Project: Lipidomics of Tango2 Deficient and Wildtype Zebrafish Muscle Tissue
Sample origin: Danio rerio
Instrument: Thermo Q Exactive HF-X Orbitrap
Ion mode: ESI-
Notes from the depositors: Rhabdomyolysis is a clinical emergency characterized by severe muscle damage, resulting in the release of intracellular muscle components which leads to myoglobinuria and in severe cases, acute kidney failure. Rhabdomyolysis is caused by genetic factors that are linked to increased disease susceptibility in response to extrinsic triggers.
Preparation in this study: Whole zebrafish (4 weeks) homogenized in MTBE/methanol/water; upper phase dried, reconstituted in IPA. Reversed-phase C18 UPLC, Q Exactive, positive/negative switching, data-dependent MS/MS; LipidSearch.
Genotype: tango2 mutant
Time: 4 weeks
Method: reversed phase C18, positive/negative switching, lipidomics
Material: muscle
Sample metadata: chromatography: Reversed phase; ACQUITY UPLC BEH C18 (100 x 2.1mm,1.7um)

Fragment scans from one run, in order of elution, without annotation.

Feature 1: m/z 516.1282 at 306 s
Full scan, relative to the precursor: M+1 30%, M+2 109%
64.9623:3 79.0806:3 118.0585:5 125.8725:40 126.8801:14 155.8837:5 157.8624:10 160.8419:27 405.1710:4 407.1217:100 480.1521:8

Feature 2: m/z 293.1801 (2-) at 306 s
60.5743:1 96.9592:48 164.8355:1 193.1593:1 219.0676:2 219.0936:1 252.9901:2 272.9983:4 293.1798:100

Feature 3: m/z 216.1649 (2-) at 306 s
61.9874:3 125.8725:100 126.8806:7 145.0262:4 156.8946:2 157.8625:27 170.8708:3 172.9925:8 176.9966:2 197.0028:3 219.0651:3

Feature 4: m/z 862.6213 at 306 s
60.9215:100 71.9344:51 129.8593:47 167.0260:51 213.0148:99 320.0036:50 702.3151:99 702.4344:70

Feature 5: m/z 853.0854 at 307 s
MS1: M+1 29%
66.0987:15 213.0139:36 310.3543:15 569.8348:15 616.3796:16 640.6938:16 674.8970:14 853.0820:100

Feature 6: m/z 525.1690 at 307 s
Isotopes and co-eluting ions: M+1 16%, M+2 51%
125.8724:26 127.8695:43 128.8775:15 138.1537:8 152.9950:18 159.8600:14 218.9768:32 414.1657:53 416.1623:100 432.1198:8 464.9796:7

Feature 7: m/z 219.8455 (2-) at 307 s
60.8243:1 129.8665:2 159.8939:1 160.8416:15 161.8574:1 166.8655:1 184.8765:1 201.8351:2 201.8788:1 202.8867:1 215.4031:4 219.8455:100 237.8557:1

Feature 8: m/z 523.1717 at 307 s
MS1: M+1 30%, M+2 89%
60.9272:5 69.9557:4 71.0146:5 81.1175:4 111.0709:4 125.8724:40 126.8806:16 142.9581:5 152.9958:8 155.8840:6 157.8627:10 301.7029:14 414.1661:100 487.1971:9 502.9915:5

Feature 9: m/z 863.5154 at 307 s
60.9205:57 60.9236:100 93.0206:46 136.8698:44 145.0983:41 183.0450:41 213.0137:99 217.1213:43 283.9229:41 367.0185:65 435.0150:48 469.8067:46 702.0405:94 814.3873:52

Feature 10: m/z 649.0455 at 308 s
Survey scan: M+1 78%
60.9273:3 60.9726:1 130.0676:1 173.8505:1 213.0149:3 347.0119:3 367.0171:3 387.0277:3 435.0216:15 463.4113:2 481.0062:1 580.0464:2 629.0383:3 649.0461:100

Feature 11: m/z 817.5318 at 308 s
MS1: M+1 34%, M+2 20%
96.9588:20 171.1277:19 220.8109:25 224.9963:17 248.8041:17 303.2327:100 506.1531:20 817.5268:47

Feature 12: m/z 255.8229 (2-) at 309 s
215.9389:4 219.8455:100 255.8221:2

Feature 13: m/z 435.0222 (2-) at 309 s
60.7441:1 127.8701:1 128.8771:1 152.9957:2 186.7610:1 193.5883:1 215.9198:4 215.9464:2 236.7136:1 263.7603:1 327.0053:3 327.1277:1 347.0110:2 367.0181:1 374.9888:1 395.0031:1 415.0244:3 435.0235:100

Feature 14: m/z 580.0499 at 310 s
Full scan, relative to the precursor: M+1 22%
53.0753:1 162.8382:1 215.8897:8 367.0361:8 404.2087:1 491.0506:1 538.6237:1 540.0433:1 550.6578:1 559.0363:2 560.0468:2 580.0501:100

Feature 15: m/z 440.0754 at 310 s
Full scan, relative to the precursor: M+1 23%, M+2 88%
125.8725:2 160.8416:100 162.8390:3 405.1062:4 440.0752:34

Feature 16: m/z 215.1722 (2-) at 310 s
55.4223:3 60.5724:4 116.9945:3 122.8936:6 125.8724:100 126.8802:6 128.9951:7 153.1273:4 157.8626:29 159.0419:3 166.9924:14 170.8706:5 171.1026:2 182.8588:13 194.9873:19 195.0066:5 197.1194:7 219.1020:11

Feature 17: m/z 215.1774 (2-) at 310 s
60.5718:3 122.8933:3 125.8725:100 126.8802:7 128.9952:4 153.1285:3 157.8627:26 159.0424:4 166.9932:8 167.0080:3 170.8704:4 171.1019:2 182.8581:13 194.9875:16 195.0065:4 197.1177:3 219.0859:7

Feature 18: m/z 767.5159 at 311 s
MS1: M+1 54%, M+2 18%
60.9284:6 96.9595:5 215.0396:64 215.0645:11 253.2176:100 255.2327:10 374.8944:5 513.2927:8 767.5154:48

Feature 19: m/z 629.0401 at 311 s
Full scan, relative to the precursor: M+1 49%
70.0992:2 148.8966:2 162.8389:3 179.9057:2 192.8920:1 585.1218:2 601.4351:2 609.0305:3 629.0397:100

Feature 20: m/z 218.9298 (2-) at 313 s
60.9243:7 60.9273:7 129.8660:7 132.9899:5 154.9926:4 160.8417:100 170.9871:9 174.9893:22 175.0369:5 178.9922:12 184.8754:5 190.9927:6 198.9822:16 199.0002:16 199.0178:5 201.8342:16 201.8791:8 202.8868:6

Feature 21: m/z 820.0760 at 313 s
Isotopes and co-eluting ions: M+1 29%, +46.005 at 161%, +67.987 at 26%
59.8967:15 60.9251:34 60.9281:18 67.9334:14 283.0379:16 301.7035:47 444.0619:16 702.0987:23 702.2227:29 820.0662:100

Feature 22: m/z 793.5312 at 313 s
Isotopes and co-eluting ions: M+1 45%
60.9244:14 60.9277:21 122.0080:8 279.2329:100 281.2502:16 301.7047:35 382.3299:10 564.4022:12 702.3356:13 702.4496:13 793.5323:57

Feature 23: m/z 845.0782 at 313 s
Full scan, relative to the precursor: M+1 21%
60.9209:47 60.9242:68 70.0152:29 301.7094:67 523.9392:37 702.4567:61 749.5021:37 845.0760:100

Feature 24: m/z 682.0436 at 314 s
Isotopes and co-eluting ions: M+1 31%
55.9659:5 57.0454:4 92.9949:6 143.0110:20 213.0147:44 229.0105:8 239.0108:5 322.2022:4 428.0275:5 453.0344:100 650.0604:6 682.0441:53

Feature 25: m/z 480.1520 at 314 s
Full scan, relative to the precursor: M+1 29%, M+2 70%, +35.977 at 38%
125.8724:56 126.8801:29 141.8674:12 155.8831:7 157.8627:15 162.8389:10 168.8917:9 196.0377:10 218.1035:12 218.1291:18 255.2339:13 264.1894:5 283.2649:97 407.1220:100

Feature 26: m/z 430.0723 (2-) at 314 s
60.7420:3 148.9097:4 160.8414:7 162.8386:100 171.9463:3 215.9834:10 216.0091:3 395.1049:3 430.0732:33

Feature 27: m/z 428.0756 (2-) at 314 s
60.7385:3 160.8416:100 215.9664:4 215.9927:8 393.1060:4 428.0752:33

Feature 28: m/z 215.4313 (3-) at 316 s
125.8724:100 126.8801:4 128.9954:2 157.8627:31 166.9924:6 170.8707:3 182.8596:7 194.9873:11 195.0065:3 197.1173:2 219.0910:5

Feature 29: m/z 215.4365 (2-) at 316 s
60.7750:3 60.7779:2 122.8930:3 125.8725:100 126.8802:7 128.9949:3 153.1276:3 157.8626:30 159.0413:2 166.9927:10 170.8709:3 182.8582:8 194.9872:14 195.0065:4

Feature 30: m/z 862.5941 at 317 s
203.8493:44 213.0148:100 335.6958:45 485.9638:49 580.0487:42

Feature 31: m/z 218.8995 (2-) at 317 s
60.7899:4 60.7929:4 127.8700:6 129.8662:8 154.9918:4 158.8920:5 160.8417:100 170.9868:15 174.9897:28 175.0368:11 178.9918:21 184.8762:5 190.9921:9 198.9819:15 199.0005:18 201.8351:16 202.8878:5 215.5923:44

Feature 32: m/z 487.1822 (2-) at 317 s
51.0223:7 57.6883:7 60.9260:19 71.0413:7 73.0397:88 83.7032:9 85.0398:11 125.8723:35 126.8803:16 139.2349:7 157.8627:10 168.8909:10 186.3518:8 251.6674:8 259.1068:100 263.5547:7 414.1658:76 487.1860:55

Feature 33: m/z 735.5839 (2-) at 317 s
54.8050:33 55.8779:36 58.1620:37 60.9226:100 60.9366:38 75.1149:29 87.1169:33 169.7094:39 169.7424:34 285.0664:32 301.6556:86 389.2187:37 506.3726:37 702.2802:65 740.4210:39

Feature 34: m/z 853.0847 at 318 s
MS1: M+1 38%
159.0917:10 213.0139:25 218.9683:28 218.9938:27 472.0664:11 775.8814:13 804.1960:11 853.0862:100

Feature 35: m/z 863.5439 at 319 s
60.9256:100 213.0151:66 316.8986:32 347.0166:34 485.7253:35 832.3359:32

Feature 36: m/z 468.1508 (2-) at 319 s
125.8724:5 160.8419:3 162.8386:100 215.6888:4 395.1220:10 433.1172:2

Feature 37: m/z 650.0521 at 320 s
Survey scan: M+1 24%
173.8598:3 213.0144:19 218.1577:19 272.0861:4 387.0258:3 391.9932:4 432.7660:3 435.0238:7 436.0247:9 472.2782:3 482.0088:4 502.0149:4 548.7380:3 650.0506:100

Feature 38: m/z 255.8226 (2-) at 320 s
217.8504:2 219.8455:100

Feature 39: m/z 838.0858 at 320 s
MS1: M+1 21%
87.0149:10 97.8580:10 215.9349:100 247.8799:11 838.0778:22

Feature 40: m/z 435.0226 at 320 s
80.1124:1 96.9601:1 152.9950:2 306.7238:1 325.6897:1 327.0078:3 347.0107:2 357.2275:1 374.9878:1 395.0092:1 404.3020:1 415.0148:2 435.0234:100

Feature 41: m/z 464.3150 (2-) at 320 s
60.7715:10 69.0063:5 78.9581:74 81.5816:6 90.3328:6 123.5178:6 140.0109:49 152.9954:7 158.8462:87 160.8417:22 162.8386:8 179.9839:5 196.0376:74 215.7201:64 267.2702:50 358.9665:5 403.2593:7 464.3153:100

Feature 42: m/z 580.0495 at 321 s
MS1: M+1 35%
209.8671:1 218.7627:2 253.1076:1 367.0354:10 491.0488:1 559.0414:1 560.0428:2 580.0501:100

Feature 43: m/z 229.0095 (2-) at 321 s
60.5854:1 80.9158:27 92.9947:2 99.9249:2 100.9250:2 125.8725:6 142.9921:2 157.8617:2 161.0015:2 178.9920:2 181.0082:1 181.8974:4 188.9967:4 204.8848:2 208.9834:2 209.0035:5 218.6736:5 229.0101:100

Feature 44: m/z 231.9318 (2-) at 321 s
84.9379:24 99.9249:78 100.9324:38 115.9199:57 116.9277:48 127.8695:100 128.8775:14 129.9357:30 142.9438:34 143.9516:44 144.9233:26 147.9461:13 159.8595:33 175.9415:88 181.8974:25 186.9338:42 187.9418:64 219.1083:25

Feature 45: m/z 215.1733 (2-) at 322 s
60.6796:5 116.9949:3 122.8933:5 125.8724:100 126.8804:8 128.9952:6 153.1275:5 157.8623:29 159.0422:5 166.9931:13 170.8703:4 182.8589:13 186.8971:3 186.9976:3 194.9871:24 195.0076:7 197.1183:4 216.7079:18

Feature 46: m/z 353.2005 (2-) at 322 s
60.6785:5 88.1162:2 96.9590:28 102.9479:4 123.1326:2 132.7538:3 146.9372:4 180.7223:3 216.6760:5 216.7017:17 241.2840:3 266.9872:5 292.9853:3 301.6627:4 312.9883:3 332.9954:8 353.2007:100

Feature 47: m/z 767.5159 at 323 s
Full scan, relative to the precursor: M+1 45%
96.9591:6 219.0754:11 219.1003:9 253.2180:100 255.2325:5 329.9529:4 332.0950:4 549.8950:5 642.8071:5 767.5150:41

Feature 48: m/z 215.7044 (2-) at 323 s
60.7727:2 122.8936:2 125.8725:100 126.8802:9 157.8625:29 166.9922:3 170.8703:3 194.9891:5

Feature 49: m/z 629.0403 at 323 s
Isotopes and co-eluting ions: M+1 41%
60.9285:3 215.0179:7 215.0446:12 481.0039:2 609.0309:3 629.0393:100

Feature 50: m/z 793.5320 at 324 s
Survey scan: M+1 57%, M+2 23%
59.0365:2 60.9273:5 96.9592:3 142.0614:2 279.2335:100 281.2491:6 513.2906:9 701.9625:4 793.5323:55

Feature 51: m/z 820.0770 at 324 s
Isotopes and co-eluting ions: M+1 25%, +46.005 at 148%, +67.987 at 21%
81.0431:9 215.7622:100 402.3363:9 532.3333:9 820.0763:54

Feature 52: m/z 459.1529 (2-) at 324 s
50.0840:3 60.9266:8 97.3380:3 116.3479:3 137.8731:4 160.8420:4 162.8386:3 245.0909:100 459.1539:31

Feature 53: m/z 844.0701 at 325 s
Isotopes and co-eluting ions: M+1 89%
60.9270:100 62.6842:29 63.4539:38 64.4800:32 68.7284:34 75.9410:31 125.5851:35 148.7618:31 214.3556:37 301.6591:74 329.2501:49

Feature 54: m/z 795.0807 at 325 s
60.9225:11 96.9589:8 279.2332:100 280.2365:57 281.2469:12 307.1283:5 701.9672:8 795.0787:15

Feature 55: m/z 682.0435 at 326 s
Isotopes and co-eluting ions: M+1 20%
52.0378:5 85.0165:4 92.9943:5 117.1506:5 143.0113:24 144.1628:5 160.8420:7 191.0617:5 213.0149:40 218.1003:10 218.1258:18 342.6644:5 420.2826:5 453.0335:100 473.7778:5 600.7274:5 650.0509:10 682.0430:39

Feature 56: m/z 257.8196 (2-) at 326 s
215.9598:3 219.8454:45 221.8424:100 257.8192:2

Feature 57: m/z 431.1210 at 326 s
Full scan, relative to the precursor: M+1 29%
60.9262:14 60.9292:5 125.0972:7 152.9956:8 160.8420:6 162.8388:96 163.8390:10 164.8360:13 171.0569:6 173.0584:30 199.0373:60 231.0751:100 270.9368:6 345.6743:6 350.9883:10 390.9916:16 411.0051:21 431.1240:15

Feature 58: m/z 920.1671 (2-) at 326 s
84.7881:39 92.9298:38 152.9951:100 168.7378:40 176.5261:37 589.7366:40 702.2927:95 920.1587:55

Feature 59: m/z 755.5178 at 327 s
53.1789:11 60.7786:34 85.5636:12 215.6780:46 215.7042:100 241.2169:92 250.4173:13 579.2448:13 755.5165:61

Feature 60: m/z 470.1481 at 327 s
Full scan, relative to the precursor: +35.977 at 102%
60.9293:7 60.9325:12 86.0820:5 124.8399:5 125.8730:7 127.8695:44 128.8775:26 143.8644:8 159.8597:12 162.8390:10 164.8365:34 170.0197:7 170.8885:8 301.7028:18 397.1194:100 409.9211:6 430.0046:6 450.0119:10

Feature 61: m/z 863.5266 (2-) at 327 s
213.0125:13 215.5277:100 301.6610:17 435.0186:32 493.9099:9 580.0504:12 682.0358:10 763.9943:10 893.5123:10 1138.0306:10

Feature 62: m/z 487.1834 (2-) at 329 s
60.6337:14 73.0397:75 85.0393:8 95.3765:7 117.3896:7 125.8727:16 126.8804:9 157.8626:8 160.8416:9 164.8362:8 173.0582:11 217.4865:13 217.5117:35 219.8462:8 259.1070:100 401.2821:7 414.1635:39 487.1844:69

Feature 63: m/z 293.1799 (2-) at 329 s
50.6383:1 60.5745:2 96.9592:50 112.0446:1 178.9946:1 219.0820:4 219.1051:2 233.0026:1 244.9832:1 252.9902:4 272.9961:4 293.1798:100 304.2520:1

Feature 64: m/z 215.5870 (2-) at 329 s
122.8934:2 125.8724:100 126.8801:8 128.9954:2 157.8625:30 166.9930:4 170.8709:4 182.8599:3 194.9877:6 219.0928:4

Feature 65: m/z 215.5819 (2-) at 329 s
122.8934:3 125.8725:100 126.8803:7 127.8696:2 128.9954:3 153.1277:2 157.8625:31 159.0425:2 166.9922:5 170.8703:5 182.8599:4 194.9881:7 197.1177:3 219.0964:4

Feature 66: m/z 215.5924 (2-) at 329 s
122.8936:3 125.8724:100 126.8802:9 157.8625:30 166.9924:4 170.8703:4 182.8586:2 194.9872:6 195.0059:2 197.1187:2 219.0815:5

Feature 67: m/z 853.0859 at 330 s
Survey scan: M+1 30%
60.9231:21 60.9262:10 144.0024:9 213.0154:14 301.7045:22 341.9941:10 357.0506:10 359.8519:11 371.9021:9 566.6080:12 701.6694:15 853.0879:100

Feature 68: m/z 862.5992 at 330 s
87.0401:19 104.0152:18 213.0141:39 219.0033:100 243.1292:19 302.7112:26 555.4645:21

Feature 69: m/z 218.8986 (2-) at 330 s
60.7975:22 127.8691:20 129.8665:23 154.9914:13 158.8926:14 160.8417:100 170.9867:25 174.9897:57 175.0379:20 178.9922:37 184.8763:18 190.9921:17 198.9821:31 198.9992:32 201.8347:37 201.8791:15 215.5462:56 215.5729:40

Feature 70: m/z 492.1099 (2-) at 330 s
60.7954:16 76.9935:7 107.9316:7 117.7088:8 124.4583:9 160.8413:28 162.8387:28 164.8357:9 184.8765:9 202.8433:8 202.8873:11 207.1549:7 215.5351:37 215.5615:59 220.8535:100 254.6282:8 395.4030:8 456.1332:65

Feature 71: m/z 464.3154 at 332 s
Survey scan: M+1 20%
60.9258:4 78.9581:72 96.9596:3 122.0005:4 125.8730:2 140.0112:49 152.9949:6 160.8415:4 162.8383:2 193.2090:2 196.0379:66 265.2555:2 267.2702:43 301.7004:3 403.2617:7 464.3155:100

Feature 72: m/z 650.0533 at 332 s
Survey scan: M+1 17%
55.9021:4 213.0141:19 218.1473:20 367.0201:6 435.0209:8 436.0267:9 650.0513:100

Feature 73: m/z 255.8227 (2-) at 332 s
215.9388:3 219.8455:100

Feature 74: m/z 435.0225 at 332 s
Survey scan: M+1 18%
152.9944:1 176.0237:1 214.8066:1 218.9987:3 323.8231:1 327.0054:3 337.2869:1 347.0110:2 367.0156:1 394.9995:1 415.0146:2 435.0233:100
